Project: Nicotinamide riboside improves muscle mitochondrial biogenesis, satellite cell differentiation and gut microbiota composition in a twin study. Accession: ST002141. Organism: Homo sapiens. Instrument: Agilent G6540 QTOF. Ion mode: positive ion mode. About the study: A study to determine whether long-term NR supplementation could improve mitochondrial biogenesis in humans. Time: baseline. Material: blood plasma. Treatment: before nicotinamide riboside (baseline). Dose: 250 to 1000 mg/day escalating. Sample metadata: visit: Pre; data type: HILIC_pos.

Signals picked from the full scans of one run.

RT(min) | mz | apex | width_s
6.75 | 420.958 | 5.7e2 | 4
6.75 | 223.992 | 5.7e2 | 4
6.76 | 152.118 | 7.5e2 | 6
6.76 | 149.023 | 6.9e2 | 12
6.76 | 312.328 | 3.8e2 | 7
6.77 | 384.347 | 9.3e2 | 17
6.77 | 203.104 | 6.2e2 | 5
6.77 | 336.320 | 6.2e2 | 16
6.77 | 422.001 | 6.0e2 | 6
6.77 | 171.078 | 5.8e2 | 16
6.77 | 571.460 | 4.1e2 | 8
6.77 | 382.925 | 3.9e2 | 4
6.78 | 244.190 | 1.1e3 | 4
6.78 | 747.961 | 5.1e2 | 18
6.78 | 748.964 | 4.4e2 | 16
6.78 | 146.079 | 4.1e2 | 9
6.78 | 150.127 | 3.8e2 | 4
6.79 | 129.102 | 5.4e2 | 10
6.79 | 156.112 | 5.1e2 | 9
6.79 | 768.951 | 4.2e2 | 3
6.79 | 196.147 | 4.0e2 | 5
6.80 | 123.084 | 1.2e3 | 16
6.80 | 123.056 | 5.1e2 | 8
6.80 | 210.161 | 4.8e2 | 5
6.80 | 199.144 | 4.8e2 | 8
6.80 | 185.056 | 4.8e2 | 4
6.81 | 308.294 | 6.7e2 | 19
6.81 | 708.506 | 6.5e2 | 33
6.83 | 205.083 | 8.3e2 | 6
6.83 | 423.999 | 5.6e2 | 14
6.83 | 424.977 | 4.9e2 | 14
6.84 | 114.055 | 5.6e2 | 12
6.84 | 333.300 | 5.0e2 | 11
6.84 | 437.344 | 4.1e2 | 2
6.84 | 289.290 | 3.9e2 | 6
6.86 | 142.097 | 7.1e2 | 4
6.86 | 615.489 | 4.0e2 | 8
6.86 | 476.949 | 3.9e2 | 10
6.86 | 172.956 | 3.9e2 | 9
6.87 | 237.232 | 6.5e2 | 19
6.87 | 187.071 | 3.9e2 | 3
6.88 | 195.186 | 5.7e2 | 23
6.88 | 425.363 | 4.2e2 | 4
6.88 | 498.926 | 4.2e2 | 9
6.88 | 453.400 | 3.8e2 | 4
6.89 | 193.142 | 8.0e2 | 5
6.89 | 483.407 | 7.6e2 | 8
6.89 | 468.966 | 7.3e2 | 7
6.89 | 157.060 | 4.3e2 | 9
6.89 | 421.997 | 4.3e2 | 9
6.89 | 472.966 | 4.1e2 | 7
6.89 | 675.673 | 4.0e2 | 18
6.89 | 428.381 | 3.8e2 | 10
6.90 | 394.165 | 8.5e2 | 7
6.90 | 485.991 | 7.4e2 | 5
6.90 | 490.946 | 5.0e2 | 6
6.90 | 384.402 | 4.9e2 | 10
6.91 | 470.968 | 5.0e2 | 7
6.91 | 398.973 | 4.1e2 | 4
6.92 | 199.130 | 6.4e2 | 35
6.92 | 223.990 | 5.9e2 | 9
6.92 | 133.076 | 5.0e2 | 8
6.92 | 158.963 | 4.3e2 | 6
6.93 | 134.045 | 9.1e2 | 2
6.93 | 364.340 | 7.8e2 | 17
6.93 | 157.134 | 4.9e2 | 5
6.94 | 272.231 | 4.8e2 | 16
6.95 | 112.039 | 5.1e2 | 8
6.95 | 239.147 | 4.8e2 | 23
6.95 | 425.369 | 4.6e2 | 4
6.97 | 556.019 | 5.2e2 | 6
6.98 | 534.042 | 1.0e3 | 6
6.98 | 387.048 | 1.0e3 | 3
6.98 | 365.065 | 7.6e2 | 4
6.98 | 349.095 | 5.8e2 | 4
6.98 | 217.998 | 5.2e2 | 5
6.98 | 546.049 | 4.7e2 | 4
6.99 | 200.041 | 1.2e3 | 6
6.99 | 373.069 | 9.9e2 | 3
6.99 | 524.069 | 8.6e2 | 6
6.99 | 375.068 | 5.9e2 | 2
6.99 | 689.108 | 4.5e2 | 4
6.99 | 259.026 | 4.1e2 | 3
7.00 | 162.126 | 5.8e2 | 9
7.00 | 501.082 | 5.6e2 | 5
7.00 | 165.112 | 4.6e2 | 9
7.00 | 628.502 | 4.5e2 | 6
7.01 | 502.087 | 1.4e3 | 6
7.01 | 256.002 | 4.9e2 | 4
7.01 | 258.001 | 3.8e2 | 4
7.03 | 111.073 | 9.8e2 | 6
7.03 | 109.076 | 9.5e2 | 14
7.03 | 143.117 | 5.9e2 | 6
7.03 | 523.059 | 4.0e2 | 5
7.04 | 513.419 | 4.3e2 | 16
7.04 | 571.460 | 3.9e2 | 11
7.05 | 168.122 | 6.8e2 | 19
7.05 | 157.170 | 4.5e2 | 13
7.06 | 123.054 | 5.5e2 | 12
7.07 | 141.958 | 8.8e2 | 4
7.07 | 126.104 | 7.3e2 | 5
7.07 | 125.071 | 5.2e2 | 8
7.07 | 199.142 | 4.7e2 | 9
7.07 | 702.535 | 3.9e2 | 7
7.08 | 104.071 | 1.4e3 | 14
7.08 | 336.322 | 6.2e2 | 10
7.08 | 129.102 | 5.8e2 | 9
7.08 | 377.329 | 5.3e2 | 6
7.08 | 453.398 | 5.0e2 | 16
7.09 | 308.294 | 7.8e2 | 4
7.10 | 339.154 | 1.1e3 | 4
7.10 | 149.023 | 6.7e2 | 7
7.10 | 225.130 | 6.1e2 | 7
7.11 | 226.180 | 5.4e2 | 7
7.11 | 469.392 | 4.6e2 | 16
7.11 | 125.986 | 4.2e2 | 21
7.11 | 199.180 | 3.9e2 | 7
7.12 | 439.381 | 8.2e2 | 5
7.12 | 708.503 | 6.1e2 | 6
7.12 | 289.292 | 4.4e2 | 3
7.12 | 112.039 | 3.8e2 | 8
7.13 | 229.200 | 5.8e2 | 9
7.13 | 300.201 | 3.9e2 | 12
7.14 | 116.070 | 1.7e3 | 3
7.14 | 394.168 | 6.8e2 | 6
7.14 | 239.149 | 6.8e2 | 4
7.14 | 521.128 | 6.2e2 | 4
7.14 | 266.223 | 4.8e2 | 16
7.14 | 186.982 | 4.7e2 | 7
7.14 | 437.342 | 3.8e2 | 9
7.15 | 130.098 | 1.0e3 | 3
7.15 | 520.121 | 5.7e2 | 3
7.15 | 275.045 | 4.6e2 | 3
7.16 | 600.464 | 5.0e2 | 3
7.16 | 395.359 | 4.8e2 | 4
7.16 | 162.126 | 4.2e2 | 9
7.17 | 923.011 | 7.7e2 | 35
7.17 | 243.287 | 6.5e2 | 23
7.17 | 322.288 | 5.1e2 | 11
7.17 | 428.383 | 5.0e2 | 12
7.18 | 244.191 | 8.6e2 | 21
7.18 | 193.141 | 6.9e2 | 26
7.18 | 129.102 | 4.0e2 | 2
7.18 | 377.322 | 3.9e2 | 4
7.19 | 285.296 | 3.9e2 | 13
7.20 | 184.985 | 7.2e2 | 14
7.20 | 103.049 | 4.4e2 | 5
7.21 | 114.055 | 5.3e2 | 15
7.21 | 226.182 | 5.0e2 | 6
7.21 | 368.995 | 4.9e2 | 6
7.22 | 142.097 | 5.2e2 | 5
7.22 | 191.138 | 4.5e2 | 3
7.23 | 526.433 | 1.1e3 | 4
7.23 | 136.112 | 9.4e2 | 9
7.23 | 158.154 | 8.2e2 | 61
7.23 | 199.134 | 6.5e2 | 12
7.24 | 364.341 | 7.6e2 | 35
7.25 | 336.319 | 5.6e2 | 5
7.25 | 600.467 | 5.3e2 | 48
7.25 | 538.539 | 4.5e2 | 16
7.27 | 512.415 | 9.6e2 | 70
7.27 | 394.165 | 8.9e2 | 23
7.27 | 272.229 | 4.9e2 | 5
7.27 | 369.385 | 3.9e2 | 9
7.28 | 125.070 | 4.1e2 | 5
7.29 | 84.080 | 1.7e3 | 2
7.29 | 129.102 | 1.2e3 | 4
7.29 | 347.137 | 8.9e2 | 3
7.29 | 493.121 | 7.6e2 | 4
7.29 | 169.095 | 6.7e2 | 4
7.29 | 227.170 | 5.7e2 | 6
7.29 | 638.220 | 4.7e2 | 2
7.29 | 514.100 | 4.5e2 | 3
7.29 | 377.326 | 4.4e2 | 13
7.29 | 378.319 | 3.9e2 | 7
7.30 | 515.108 | 6.3e2 | 3
7.30 | 311.313 | 4.8e2 | 40
7.30 | 209.136 | 3.9e2 | 7
7.33 | 527.435 | 5.1e2 | 14
7.33 | 90.935 | 4.6e2 | 15
7.33 | 123.055 | 4.0e2 | 4
7.34 | 182.985 | 1.1e3 | 16
7.34 | 571.462 | 5.1e2 | 24
7.34 | 165.111 | 4.8e2 | 17
7.35 | 70.065 | 1.3e3 | 2
7.35 | 708.505 | 6.3e2 | 14
7.35 | 111.091 | 4.8e2 | 8
7.35 | 497.423 | 4.2e2 | 14
7.36 | 227.176 | 6.4e2 | 4
7.36 | 155.079 | 4.0e2 | 4
7.37 | 199.129 | 6.9e2 | 14
7.37 | 413.266 | 6.8e2 | 10
7.37 | 142.949 | 4.7e2 | 6
7.38 | 141.959 | 9.0e2 | 11
7.38 | 565.567 | 5.8e2 | 17
7.38 | 428.339 | 5.4e2 | 17
7.38 | 272.234 | 3.9e2 | 6
7.38 | 557.444 | 3.8e2 | 10
7.38 | 282.281 | 3.8e2 | 8
7.39 | 367.991 | 4.8e2 | 13
7.40 | 145.984 | 5.2e2 | 30
7.40 | 312.325 | 4.4e2 | 18
7.41 | 167.012 | 7.8e2 | 23
7.42 | 199.134 | 5.6e2 | 12
7.42 | 384.402 | 5.3e2 | 18
7.43 | 276.194 | 7.9e2 | 7
7.43 | 198.160 | 7.0e2 | 9
7.43 | 147.076 | 5.0e2 | 20
7.43 | 272.231 | 4.9e2 | 7
7.43 | 184.985 | 4.6e2 | 15
7.43 | 340.350 | 4.0e2 | 24
7.44 | 137.071 | 5.0e2 | 30
7.44 | 288.228 | 4.6e2 | 6
7.44 | 171.149 | 4.5e2 | 15
7.45 | 227.173 | 6.5e2 | 4
7.45 | 143.117 | 5.8e2 | 5
7.45 | 211.086 | 3.8e2 | 7
7.46 | 538.537 | 4.0e2 | 26
7.47 | 298.100 | 5.2e2 | 2
7.48 | 288.290 | 1.5e3 | 23
7.49 | 377.324 | 5.8e2 | 10
7.49 | 172.956 | 5.2e2 | 5
7.49 | 378.321 | 3.8e2 | 6
7.50 | 222.113 | 7.9e2 | 9
7.50 | 312.362 | 4.9e2 | 17
7.52 | 453.395 | 4.0e2 | 4
7.53 | 111.055 | 6.2e2 | 9
7.53 | 658.514 | 4.8e2 | 4
7.54 | 125.107 | 1.5e3 | 25
7.54 | 193.143 | 4.6e2 | 7
7.54 | 390.987 | 4.4e2 | 2
7.54 | 358.094 | 4.2e2 | 6
7.54 | 111.091 | 4.0e2 | 5
7.55 | 359.008 | 1.0e3 | 3
7.55 | 376.993 | 6.1e2 | 3
7.55 | 227.175 | 5.0e2 | 4
7.55 | 675.677 | 3.8e2 | 31
7.56 | 357.009 | 1.5e3 | 2
7.56 | 168.124 | 4.9e2 | 7
7.57 | 276.197 | 8.3e2 | 3
7.57 | 428.333 | 4.0e2 | 5
7.58 | 708.509 | 7.2e2 | 29
7.58 | 540.447 | 5.9e2 | 21
7.58 | 527.433 | 5.3e2 | 16
7.58 | 333.299 | 3.9e2 | 9
7.59 | 111.010 | 5.8e2 | 3
7.59 | 103.050 | 5.6e2 | 6
7.59 | 239.148 | 5.3e2 | 21
7.60 | 197.990 | 6.9e2 | 4
7.60 | 265.016 | 6.5e2 | 3
7.60 | 285.970 | 5.0e2 | 3
7.61 | 240.017 | 5.5e2 | 4
7.61 | 237.232 | 5.0e2 | 6
7.61 | 225.988 | 4.7e2 | 2
7.61 | 195.024 | 4.1e2 | 5
7.62 | 239.016 | 1.2e3 | 5
7.62 | 223.989 | 1.2e3 | 7
7.62 | 203.063 | 6.2e2 | 7
7.62 | 112.006 | 5.9e2 | 4
7.62 | 139.049 | 4.0e2 | 8
7.63 | 193.141 | 6.9e2 | 9
7.63 | 168.121 | 5.3e2 | 4
7.64 | 565.565 | 4.6e2 | 29
7.65 | 392.287 | 1.3e3 | 46
7.65 | 195.185 | 4.9e2 | 12
7.67 | 90.935 | 4.5e2 | 18
7.68 | 237.231 | 6.1e2 | 8
7.68 | 272.234 | 4.9e2 | 12
7.68 | 458.020 | 4.8e2 | 3
7.68 | 123.055 | 4.5e2 | 25
7.68 | 372.347 | 4.0e2 | 10
7.69 | 697.026 | 9.6e2 | 2
7.69 | 243.288 | 6.4e2 | 18
7.70 | 370.999 | 1.6e3 | 4
7.70 | 226.159 | 7.1e2 | 39
7.70 | 336.324 | 6.5e2 | 6
7.70 | 312.326 | 5.2e2 | 15
7.70 | 146.080 | 3.9e2 | 5
7.71 | 571.460 | 5.3e2 | 9
7.71 | 147.055 | 4.9e2 | 9
7.71 | 395.169 | 3.9e2 | 7
7.71 | 392.980 | 3.9e2 | 4
7.72 | 239.149 | 5.5e2 | 5
7.74 | 556.444 | 7.9e2 | 13
7.74 | 225.131 | 6.4e2 | 27
7.74 | 346.009 | 4.9e2 | 29
7.76 | 212.144 | 8.4e2 | 21
7.76 | 167.013 | 7.6e2 | 6
7.76 | 395.355 | 5.9e2 | 7
7.76 | 142.948 | 5.2e2 | 11
7.76 | 707.489 | 4.2e2 | 4
7.76 | 378.325 | 4.1e2 | 13
7.77 | 64.016 | 1.1e3 | 7
7.77 | 377.327 | 6.4e2 | 6
7.77 | 658.509 | 4.5e2 | 17
7.77 | 316.321 | 4.3e2 | 9
7.77 | 439.379 | 3.8e2 | 4
7.79 | 199.138 | 6.4e2 | 6
7.79 | 413.266 | 4.5e2 | 13
7.80 | 182.985 | 1.1e3 | 5
7.80 | 103.050 | 5.8e2 | 10
7.80 | 229.199 | 5.7e2 | 18
7.80 | 226.181 | 5.1e2 | 15
7.81 | 239.083 | 4.4e2 | 10
7.81 | 114.054 | 4.2e2 | 13
7.82 | 350.327 | 1.0e3 | 27
7.82 | 166.122 | 4.4e2 | 7
7.82 | 628.499 | 3.8e2 | 9
7.83 | 227.172 | 6.8e2 | 20
7.83 | 223.990 | 4.2e2 | 12
7.86 | 235.000 | 5.1e2 | 11
7.86 | 243.285 | 4.2e2 | 4
7.87 | 125.986 | 1.1e3 | 5
7.87 | 513.417 | 3.9e2 | 12
7.88 | 336.322 | 6.1e2 | 7
7.88 | 368.995 | 4.4e2 | 3
7.89 | 436.341 | 1.4e3 | 36
7.89 | 168.123 | 7.5e2 | 23
7.89 | 193.143 | 7.3e2 | 18
7.89 | 395.358 | 6.0e2 | 34
7.89 | 384.401 | 5.8e2 | 17
7.89 | 325.200 | 4.5e2 | 4
7.90 | 394.166 | 1.0e3 | 18
7.90 | 156.076 | 1.0e3 | 4
7.90 | 157.169 | 6.4e2 | 29
7.90 | 174.124 | 4.1e2 | 6
7.91 | 377.326 | 4.9e2 | 21
7.92 | 105.954 | 1.3e3 | 7
7.92 | 263.013 | 5.4e2 | 3
7.92 | 223.216 | 3.9e2 | 4
7.93 | 556.442 | 7.5e2 | 5
7.93 | 147.075 | 6.4e2 | 6
7.93 | 308.293 | 5.9e2 | 21
7.93 | 428.337 | 5.2e2 | 16
7.93 | 202.997 | 4.5e2 | 7
7.94 | 366.910 | 1.2e3 | 3
7.94 | 316.323 | 5.6e2 | 4
7.94 | 279.161 | 5.4e2 | 47
7.94 | 112.039 | 5.2e2 | 23
7.94 | 139.051 | 4.1e2 | 11
7.95 | 382.882 | 1.5e3 | 2
7.95 | 387.839 | 9.4e2 | 4
7.95 | 276.197 | 9.4e2 | 6
7.95 | 537.535 | 9.4e2 | 26
7.95 | 350.932 | 8.8e2 | 3
7.95 | 160.061 | 8.8e2 | 2
7.95 | 470.882 | 8.0e2 | 2
7.95 | 675.678 | 7.8e2 | 5
7.95 | 244.191 | 7.7e2 | 26
7.95 | 137.983 | 7.0e2 | 3
7.95 | 381.877 | 7.0e2 | 4
7.95 | 262.889 | 6.8e2 | 5
7.95 | 132.066 | 5.9e2 | 2
7.95 | 249.108 | 5.7e2 | 4
7.95 | 124.039 | 5.3e2 | 15
7.95 | 226.180 | 5.2e2 | 7
7.95 | 223.116 | 4.4e2 | 7
7.96 | 308.915 | 1.1e3 | 4
7.96 | 235.091 | 7.1e2 | 5
7.96 | 111.054 | 6.3e2 | 7
7.96 | 371.863 | 5.6e2 | 4
7.96 | 484.798 | 4.6e2 | 5
7.96 | 486.857 | 4.2e2 | 3
7.96 | 239.080 | 4.2e2 | 7
7.96 | 205.082 | 3.9e2 | 6
7.96 | 382.835 | 3.8e2 | 6
7.97 | 496.421 | 8.4e2 | 43
7.97 | 276.965 | 4.8e2 | 5
7.97 | 146.080 | 4.8e2 | 7
7.97 | 114.091 | 3.9e2 | 9
7.98 | 237.232 | 7.7e2 | 7
7.98 | 364.341 | 7.4e2 | 15
7.99 | 313.872 | 6.0e2 | 7
7.99 | 177.948 | 5.2e2 | 3
8.00 | 142.939 | 1.5e3 | 9
8.00 | 312.362 | 5.5e2 | 10
8.00 | 234.947 | 5.3e2 | 12
8.00 | 439.383 | 5.3e2 | 30
8.00 | 239.149 | 4.6e2 | 6
8.00 | 155.081 | 4.1e2 | 13
8.01 | 664.456 | 7.6e2 | 51
8.02 | 346.007 | 6.8e2 | 8
8.02 | 272.235 | 5.6e2 | 3
8.02 | 313.878 | 5.2e2 | 4
8.02 | 162.126 | 4.5e2 | 10
8.02 | 169.093 | 4.0e2 | 5
8.03 | 614.484 | 6.6e2 | 52
8.04 | 437.347 | 8.4e2 | 7
8.04 | 325.203 | 4.8e2 | 10
8.04 | 59.060 | 4.1e2 | 13
8.04 | 141.959 | 3.8e2 | 12
8.07 | 199.130 | 6.6e2 | 5
8.07 | 378.323 | 4.3e2 | 5
8.08 | 708.510 | 4.3e2 | 11
8.09 | 394.164 | 9.4e2 | 6
8.09 | 336.324 | 6.6e2 | 16
8.10 | 151.035 | 6.7e2 | 9
8.11 | 308.293 | 6.5e2 | 9
8.11 | 316.320 | 4.9e2 | 7
8.11 | 90.935 | 4.0e2 | 8
